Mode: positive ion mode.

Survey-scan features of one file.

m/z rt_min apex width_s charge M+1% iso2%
186.960 0.05 2.0e1 3 - - -
149.954 0.05 7.1e0 3 - - -
258.904 0.08 6.1e0 4 - - -
114.969 0.10 8.1e0 5 - - -
115.968 0.10 6.6e0 3 - - -
314.888 0.12 2.0e0 4 - - -
111.028 0.14 6.1e0 4 - - -
116.980 0.17 3.5e0 7 - - -
184.962 0.17 3.0e0 4 - - -
186.962 0.18 2.3e1 6 - - -
102.015 0.19 6.1e0 5 - - -
117.936 0.24 1.3e1 4 - - -
100.935 0.24 5.1e0 3 - - -
101.051 0.24 3.0e0 6 - - -
139.024 0.25 6.1e0 6 - - -
124.963 0.30 2.0e0 4 - - -
117.940 0.30 1.5e1 3 - - -
111.972 0.30 4.7e0 3 - - -
195.906 0.30 3.0e0 3 - - -
182.979 0.31 1.2e1 4 - - -
149.958 0.31 4.3e0 4 - - -
142.968 0.33 1.4e1 6 - - -
241.888 0.33 9.1e0 4 - - -
145.938 0.34 2.6e1 6 - - -
142.961 0.34 1.0e1 4 - - -
297.091 0.34 5.1e0 9 - - -
106.997 0.34 3.0e0 3 - - -
128.955 0.35 3.1e1 8 - - -
163.939 0.35 8.1e0 2 - - -
137.966 0.35 3.0e0 6 - - -
158.006 0.36 1.1e1 8 - - -
186.963 0.36 2.5e1 7 - - -
175.052 0.37 3.0e0 6 - - -
157.042 0.37 2.0e0 6 - - -
102.094 0.38 6.1e0 9 - - -
156.969 0.38 6.1e0 2 - - -
303.887 0.38 5.1e0 4 - - -
139.972 0.39 1.6e1 3 - - -
165.069 0.39 3.0e0 5 - - -
140.962 0.41 3.0e0 9 - - -
117.935 0.42 1.5e1 6 - - -
112.961 0.43 1.1e1 6 - - -
107.955 0.43 5.1e0 5 - - -
105.960 0.43 3.0e0 3 - - -
111.978 0.43 3.0e0 5 - - -
142.965 0.45 2.3e1 5 - - -
111.025 0.45 5.3e0 4 - - -
163.945 0.45 5.1e0 4 - - -
128.957 0.46 3.1e1 5 - - -
135.947 0.46 1.3e1 9 - - -
128.036 0.46 5.1e0 5 - - -
106.998 0.47 4.1e0 5 - - -
102.019 0.47 5.1e0 4 - - -
143.962 0.49 2.5e1 5 - - -
157.999 0.50 8.9e0 3 - - -
131.977 0.50 3.0e0 5 - - -
160.966 0.50 2.0e0 3 - - -
262.867 0.51 5.3e0 4 - - -
115.961 0.51 4.1e0 5 - - -
186.960 0.52 2.5e1 13 - - -
146.933 0.52 4.1e0 6 - - -
117.940 0.53 2.2e1 10 - - -
118.963 0.54 3.1e0 4 - - -
142.968 0.55 1.2e1 4 - - -
130.970 0.56 3.3e1 14 - - -
137.970 0.56 5.1e0 6 - - -
100.513 0.57 2.0e0 3 - - -
146.933 0.58 4.1e0 6 - - -
129.961 0.58 2.0e0 4 - - -
135.948 0.59 9.1e0 3 - - -
107.947 0.59 5.1e0 4 - - -
111.986 0.59 2.0e0 4 - - -
153.953 0.61 6.8e0 2 - - -
118.937 0.61 5.1e0 7 - - -
137.963 0.62 4.1e0 5 - - -
113.967 0.63 3.7e1 12 - - -
139.978 0.63 1.2e1 4 - - -
179.069 0.63 4.1e0 4 - - -
555.860 0.70 3.8e1 3 - - -
529.865 0.70 2.7e1 4 - - -
702.804 0.71 3.0e1 3 - - -
110.266 0.71 3.0e1 2 - - -
727.874 0.71 1.8e1 2 - - -
101.029 0.71 1.6e1 3 - - -
151.955 0.71 1.3e1 3 - - -
110.311 0.71 1.1e1 3 - - -
256.949 0.72 3.3e1 4 - - -
481.855 0.72 2.8e1 3 - - -
130.021 0.72 2.6e1 3 - - -
272.952 0.72 2.1e1 3 - - -
102.020 0.72 6.1e0 5 - - -
215.918 0.73 3.7e1 3 - - -
120.068 0.85 3.8e1 3 - - -
127.038 0.86 2.5e1 5 - - -
285.012 0.86 1.9e1 5 - - -
252.980 0.88 2.1e1 3 - - -
427.109 0.93 2.8e1 4 - - -
189.040 0.94 2.6e1 5 - - -
115.045 0.94 2.5e1 3 - - -
448.175 0.95 3.3e1 3 - - -
112.052 0.95 3.3e1 2 - - -
836.146 0.95 3.2e1 4 - - -
385.099 0.95 3.1e1 3 - - -
115.041 0.95 2.7e1 4 - - -
462.178 0.95 1.9e1 4 - - -
305.143 0.95 1.6e1 5 - - -
275.998 0.96 3.8e1 4 - - -
337.091 0.96 3.7e1 4 - - -
265.021 0.96 3.7e1 8 - - -
1544.389 0.96 1.3e1 4 - - -
805.187 0.96 2.3e1 5 - - -
531.066 0.97 3.3e1 5 - - -
897.076 0.98 2.0e1 3 - - -
652.951 1.00 1.1e1 4 - - -
219.032 1.01 2.0e1 4 - - -
643.162 1.01 2.0e1 5 - - -
433.999 1.01 5.6e0 4 - - -
495.014 1.02 3.2e1 6 - - -
332.969 1.03 6.1e0 5 - - -
113.965 1.05 1.8e1 8 - - -
397.045 1.05 1.4e1 3 - - -
126.971 1.05 7.1e0 4 - - -
315.930 1.06 1.0e1 4 - - -
287.985 1.06 3.0e0 3 - - -
333.962 1.07 1.0e1 5 - - -
343.933 1.07 3.0e0 4 - - -
143.037 1.07 1.3e1 6 - - -
229.981 1.08 9.2e0 4 - - -
230.990 1.09 1.3e1 4 - - -
134.042 1.09 1.2e1 4 - - -
143.957 1.10 1.0e1 4 - - -
130.970 1.11 1.2e1 5 - - -
531.082 1.11 9.1e0 5 - - -
177.960 1.12 1.1e1 5 - - -
203.059 1.12 5.1e0 7 - - -
264.022 1.13 1.0e1 6 - - -
193.945 1.13 5.6e0 5 - - -
363.004 1.14 3.2e1 5 - - -
285.914 1.14 9.1e0 5 - - -
334.994 1.14 8.1e0 5 - - -
171.035 1.14 3.0e0 5 - - -
322.095 1.16 1.6e1 9 - - -
406.988 1.16 4.1e0 4 - - -
326.056 1.16 4.1e0 3 - - -
129.017 1.17 6.8e0 9 - - -
712.874 1.18 2.0e0 4 - - -
325.051 1.18 2.9e1 5 - - -
102.063 1.19 5.6e0 4 - - -
143.964 1.20 8.6e0 3 - - -
130.009 1.21 5.1e0 4 - - -
113.972 1.22 2.1e1 5 - - -
128.953 1.22 1.8e1 3 - - -
396.043 1.22 1.2e1 7 - - -
247.043 1.23 2.1e1 4 - - -
157.014 1.23 1.7e1 6 - - -
277.102 1.23 2.6e1 5 - - -
113.967 1.24 2.4e1 10 - - -
152.055 1.26 2.2e1 4 - - -
152.060 1.27 2.5e1 5 - - -
276.000 1.27 1.6e1 4 - - -
358.961 1.29 4.1e0 5 - - -
148.065 1.29 1.6e1 6 - - -
145.978 1.29 1.0e1 3 - - -
112.054 1.30 1.7e1 3 - - -
411.009 1.30 7.1e0 4 - - -
143.080 1.30 4.1e0 4 - - -
120.071 1.30 3.0e0 4 - - -
129.020 1.31 9.1e0 4 - - -
465.004 1.31 9.1e0 3 - - -
161.092 1.32 3.4e1 3 - - -
161.047 1.32 6.1e0 3 - - -
124.041 1.34 1.9e1 4 - - -
138.057 1.34 8.1e0 12 - - -
130.970 1.34 2.3e1 7 - - -
143.036 1.34 1.4e1 3 - - -
141.021 1.34 1.1e1 5 - - -
114.972 1.34 1.1e1 2 - - -
643.183 1.34 5.1e0 3 - - -
167.000 1.35 5.1e0 5 - - -
123.012 1.36 6.1e0 5 - - -
295.001 1.36 3.0e0 4 - - -
432.891 1.37 3.0e0 3 - - -
115.038 1.38 1.1e1 2 - - -
141.961 1.39 3.5e1 10 - - -
158.966 1.39 2.8e1 9 - - -
143.959 1.40 1.1e1 6 - - -
116.069 1.40 6.3e0 4 - - -
601.044 1.40 4.1e0 7 - - -
175.021 1.40 1.0e1 5 - - -
148.055 1.41 1.1e1 3 - - -
183.981 1.41 4.1e0 4 - - -
154.971 1.41 4.1e0 6 - - -
191.015 1.42 7.1e0 3 - - -
281.051 1.42 7.1e0 3 - - -
349.056 1.42 5.1e0 4 - - -
432.970 1.42 4.1e0 4 - - -
277.036 1.43 2.3e1 8 - - -
102.057 1.43 5.1e0 5 - - -
128.954 1.44 2.2e1 13 - - -
102.096 1.44 7.1e0 4 - - -
130.972 1.45 2.1e1 6 - - -
419.957 1.45 1.0e1 5 - - -
278.038 1.45 4.1e0 5 - - -
305.962 1.45 3.0e0 2 - - -
257.949 1.46 9.1e0 6 - - -
118.085 1.46 9.1e0 5 - - -
352.926 1.46 3.0e0 4 - - -
104.110 1.47 1.9e1 8 - - -
148.062 1.48 1.5e1 4 - - -
125.028 1.49 3.7e1 5 - - -
228.051 1.49 1.8e1 4 - - -
281.975 1.49 6.1e0 3 - - -
126.025 1.49 5.5e0 5 - - -
323.091 1.49 5.1e0 4 - - -
889.006 1.49 3.0e0 3 - - -
128.034 1.49 3.0e0 4 - - -
113.026 1.50 4.0e1 5 - - -
750.960 1.50 2.0e0 4 - - -
189.121 1.51 2.3e1 4 - - -
287.980 1.51 1.8e1 5 - - -
175.025 1.51 1.8e1 3 - - -
435.981 1.51 1.5e1 3 - - -
391.990 1.51 1.4e1 3 - - -
382.021 1.51 7.4e0 4 - - -
780.903 1.51 3.0e0 5 - - -
215.023 1.51 3.2e1 3 - - -
147.033 1.51 2.7e1 5 - - -
263.964 1.51 2.5e1 4 - - -
224.970 1.51 3.0e0 5 - - -
201.962 1.52 2.9e1 3 - - -
277.035 1.52 1.2e1 3 - - -
306.973 1.52 4.1e0 4 - - -
173.954 1.52 3.0e0 4 - - -
230.996 1.53 2.7e1 5 - - -
115.961 1.53 4.1e0 3 - - -
159.964 1.54 5.1e0 4 - - -
114.972 1.55 9.1e0 8 - - -
130.053 1.58 2.6e1 5 - - -
158.007 1.58 8.1e0 4 - - -
244.989 1.58 5.1e0 4 - - -
128.953 1.59 2.2e1 6 - - -
145.917 1.61 5.5e0 4 - - -
107.955 1.61 4.1e0 6 - - -
130.969 1.62 3.0e1 11 - - -
128.958 1.62 2.7e1 4 - - -
128.041 1.62 4.1e0 5 - - -
277.016 1.63 5.1e0 5 - - -
256.133 1.64 2.1e1 6 - - -
158.005 1.66 7.1e0 3 - - -
139.966 1.66 6.1e0 3 - - -
118.947 1.66 3.0e0 4 - - -
179.083 1.67 4.1e0 3 - - -
263.964 1.67 4.1e0 7 - - -
135.941 1.67 2.0e0 7 - - -
149.952 1.68 5.1e0 2 - - -
170.085 1.69 2.2e1 5 - - -
121.069 1.72 1.5e1 7 - - -
182.083 1.73 1.9e1 7 - - -
129.958 1.73 3.0e0 4 - - -
112.967 1.73 9.1e0 3 - - -
127.042 1.73 6.1e0 3 - - -
163.942 1.73 3.0e0 5 - - -
322.094 1.75 3.3e1 4 - - -
128.955 1.75 3.1e1 7 - - -
355.073 1.75 4.1e0 3 - - -
121.063 1.76 1.8e1 8 - - -
159.972 1.76 4.6e0 9 - - -
189.046 1.76 2.0e0 5 - - -
124.052 1.77 2.0e1 10 - - -
190.074 1.79 9.1e0 5 - - -
696.084 1.80 2.4e1 3 - - -
185.029 1.80 4.1e0 6 - - -
130.970 1.82 2.6e1 11 - - -
360.147 1.82 1.1e1 3 - - -
153.128 1.82 3.0e0 3 - - -
130.966 1.83 2.5e1 6 - - -
544.148 1.83 2.0e0 4 - - -
157.037 1.84 5.1e0 6 - - -
298.085 1.84 3.0e0 3 - - -
114.045 1.84 5.1e0 3 - - -
143.963 1.85 1.4e1 3 - - -
157.013 1.85 3.0e0 4 - - -
205.038 1.86 1.5e1 2 - - -
114.973 1.86 9.1e0 5 - - -
298.571 1.87 2.8e1 3 - - -
666.066 1.87 2.8e1 5 - - -
668.079 1.87 1.0e1 4 - - -
166.062 1.88 3.9e1 3 - - -
486.111 1.88 1.8e1 3 - - -
269.566 1.88 9.1e0 4 - - -
189.958 1.89 3.4e1 3 - - -
129.023 1.89 4.1e0 3 - - -
199.955 1.89 1.0e1 4 - - -
171.998 1.89 6.1e0 3 - - -
112.957 1.90 1.1e1 3 - - -
117.938 1.90 6.1e0 4 - - -
229.157 1.91 2.7e1 7 - - -
142.051 1.92 2.2e1 4 - - -
247.128 1.92 1.3e1 3 - - -
113.022 1.92 6.1e0 3 - - -
213.120 1.92 6.1e0 4 - - -
116.073 1.94 8.1e0 5 - - -
205.038 1.95 2.2e1 3 - - -
145.929 1.95 9.1e0 4 - - -
102.018 1.95 4.1e0 4 - - -
276.982 1.95 2.0e0 5 - - -
147.044 1.95 6.1e0 6 - - -
120.079 1.95 3.0e0 4 - - -
114.970 1.96 8.1e0 4 - - -
391.293 1.96 3.0e0 3 - - -
385.087 1.96 3.0e0 5 - - -
347.876 1.97 3.0e0 4 - - -
182.077 1.98 8.4e0 2 - - -
142.963 1.99 7.1e0 5 - - -
202.961 1.99 7.1e0 4 - - -
185.002 2.00 7.1e0 8 - - -
666.241 2.00 6.1e0 2 - - -
102.091 2.00 4.1e0 4 - - -
139.016 2.02 5.1e0 3 - - -
102.016 2.02 4.6e0 5 - - -
145.931 2.04 7.1e0 3 - - -
134.107 2.05 8.1e0 5 - - -
375.205 2.05 4.1e0 4 - - -
169.016 2.08 5.1e0 2 - - -
102.097 2.08 3.0e0 4 - - -
117.937 2.10 5.1e0 3 - - -
126.967 2.11 4.1e0 3 - - -
347.112 2.11 1.5e1 3 - - -
113.965 2.12 3.7e1 14 - - -
156.968 2.12 7.1e0 6 - - -
130.969 2.13 3.1e1 21 - - -
251.107 2.13 7.1e0 3 - - -
155.966 2.13 2.0e0 4 - - -
128.956 2.14 3.0e1 21 - - -
129.959 2.14 6.1e0 3 - - -
130.008 2.14 3.0e0 5 - - -
306.163 2.15 4.1e0 4 - - -
123.046 2.16 9.1e0 2 - - -
110.019 2.16 4.1e0 4 - - -
322.090 2.16 6.1e0 4 - - -
129.103 2.16 6.1e0 3 - - -
120.076 2.16 5.0e0 4 - - -
333.183 2.16 4.9e0 4 - - -
185.945 2.17 3.0e0 3 - - -
114.974 2.19 1.2e1 8 - - -
100.512 2.19 5.1e0 5 - - -
157.051 2.19 2.0e0 4 - - -
481.114 2.20 1.0e1 4 - - -
115.965 2.21 8.1e0 3 - - -
175.119 2.22 3.0e0 4 - - -
614.202 2.24 2.0e0 3 - - -
117.934 2.25 8.1e0 6 - - -
164.085 2.26 8.1e0 3 - - -
139.986 2.26 3.5e0 3 - - -
166.084 2.31 9.1e0 3 - - -
203.071 2.32 4.5e0 5 - - -
272.162 2.32 3.0e0 5 - - -
111.991 2.33 7.1e0 7 - - -
169.978 2.33 7.1e0 5 - - -
158.007 2.34 1.1e1 4 - - -
102.096 2.34 6.1e0 5 - - -
115.961 2.34 4.1e0 5 - - -
116.978 2.34 4.1e0 5 - - -
111.022 2.35 1.6e1 3 - - -
113.016 2.36 4.1e0 3 - - -
374.107 2.37 2.3e1 3 - - -
434.219 2.38 3.0e0 4 - - -
179.049 2.38 9.1e0 6 - - -
186.958 2.39 2.6e1 7 - - -
100.508 2.40 7.1e0 8 - - -
102.014 2.40 4.1e0 4 - - -
112.021 2.41 6.1e0 5 - - -
193.923 2.42 4.1e0 10 - - -
100.016 2.43 3.0e0 5 - - -
169.973 2.44 4.1e0 3 - - -
137.061 2.44 2.0e0 4 - - -
112.956 2.44 5.1e0 8 - - -
111.985 2.44 5.1e0 3 - - -
156.964 2.45 6.1e0 4 - - -
115.968 2.49 1.0e1 9 - - -
186.959 2.49 1.7e1 3 - - -
112.966 2.49 8.6e0 5 - - -
139.020 2.49 5.1e0 3 - - -
193.923 2.49 4.1e0 10 - - -
145.939 2.51 1.0e1 5 - - -
116.074 2.51 7.1e0 3 - - -
107.053 2.51 6.1e0 3 - - -
268.109 2.51 3.0e0 5 - - -
247.969 2.52 1.9e1 4 - - -
180.088 2.52 7.2e0 3 - - -
182.985 2.52 6.9e0 7 - - -
149.062 2.55 4.0e1 2 - - -
100.511 2.56 5.1e0 4 - - -
158.002 2.57 1.4e1 8 - - -
111.986 2.57 1.2e1 2 - - -
322.081 2.58 4.1e0 4 - - -
156.986 2.58 3.0e0 4 - - -
186.958 2.60 2.3e1 4 - - -
110.018 2.60 7.1e0 3 - - -
130.015 2.60 6.1e0 4 - - -
